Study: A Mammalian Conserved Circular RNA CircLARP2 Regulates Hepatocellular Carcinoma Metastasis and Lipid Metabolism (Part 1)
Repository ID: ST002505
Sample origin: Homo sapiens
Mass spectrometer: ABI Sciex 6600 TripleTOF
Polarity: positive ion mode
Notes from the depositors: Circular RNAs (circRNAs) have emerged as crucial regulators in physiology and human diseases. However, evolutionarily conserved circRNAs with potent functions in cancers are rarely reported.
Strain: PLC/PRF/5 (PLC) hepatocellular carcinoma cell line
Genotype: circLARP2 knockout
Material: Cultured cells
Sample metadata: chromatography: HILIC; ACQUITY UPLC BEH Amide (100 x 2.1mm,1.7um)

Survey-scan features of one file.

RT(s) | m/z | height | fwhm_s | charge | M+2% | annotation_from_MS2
465 | 284.052 | 4.0e4 | 9 | 1 | 2 |
465 | 110.070 | 5.3e4 | 19 | - | - |
469 | 203.149 | 4.6e4 | 34 | 1 | - | C8H19N4O2+
469 | 259.093 | 2.7e4 | 3 | - | - |
470 | 428.035 | 8.3e4 | 13 | 1 | 3 |
470 | 277.102 | 1.2e5 | 4 | 1 | - |
471 | 245.076 | 7.6e4 | 3 | - | - |
471 | 263.086 | 4.0e4 | 3 | - | - |
472 | 292.981 | 1.8e5 | 5 | 1 | 2 |
472 | 310.007 | 8.3e4 | 5 | 1 | - |
473 | 484.114 | 2.4e5 | 5 | 1 | 9 |
473 | 176.994 | 6.7e4 | 5 | 1 | - |
473 | 334.123 | 4.6e4 | 4 | 1 | - |
473 | 314.963 | 3.3e4 | 6 | 1 | 3 |
473 | 730.233 | 3.1e4 | 4 | 1 | 7 |
473 | 584.952 | 2.0e4 | 5 | 1 | - |
474 | 331.035 | 4.3e4 | 7 | 1 | 7 |
477 | 422.033 | 2.7e4 | 9 | 1 | 4 |
479 | 426.088 | 2.4e4 | 7 | - | - |
480 | 654.056 | 2.6e4 | 3 | 1 | - |
481 | 72.080 | 2.9e4 | 12 | 1 | - |
482 | 170.057 | 1.1e5 | 11 | 1 | 1 |
482 | 405.008 | 1.0e5 | 10 | 1 | - | C9H15N2O12P2+
483 | 246.181 | 1.2e5 | 8 | 1 | - |
483 | 389.130 | 3.8e4 | 8 | 1 | - |
483 | 507.999 | 3.1e4 | 6 | 1 | 5 |
484 | 404.022 | 2.7e4 | 6 | - | - |
484 | 375.220 | 2.5e4 | 5 | 1 | - |
484 | 322.076 | 2.2e4 | 4 | 1 | - | C11H16NO10+
484 | 421.108 | 2.0e4 | 6 | 1 | - |
485 | 427.093 | 3.9e4 | 9 | 1 | 10 |
486 | 175.118 | 6.0e4 | 15 | 1 | - |
486 | 357.249 | 3.0e4 | 7 | 1 | - |
486 | 337.897 | 2.9e4 | 4 | - | - |
487 | 242.642 | 5.8e5 | 5 | 2 | - |
488 | 484.273 | 1.8e5 | 5 | 1 | 4 |
488 | 484.972 | 4.7e4 | 5 | 1 | 4 |
489 | 369.248 | 1.2e5 | 8 | 1 | 4 |
490 | 262.050 | 3.0e4 | 5 | - | - |
491 | 307.081 | 2.8e4 | 5 | 2 | - |
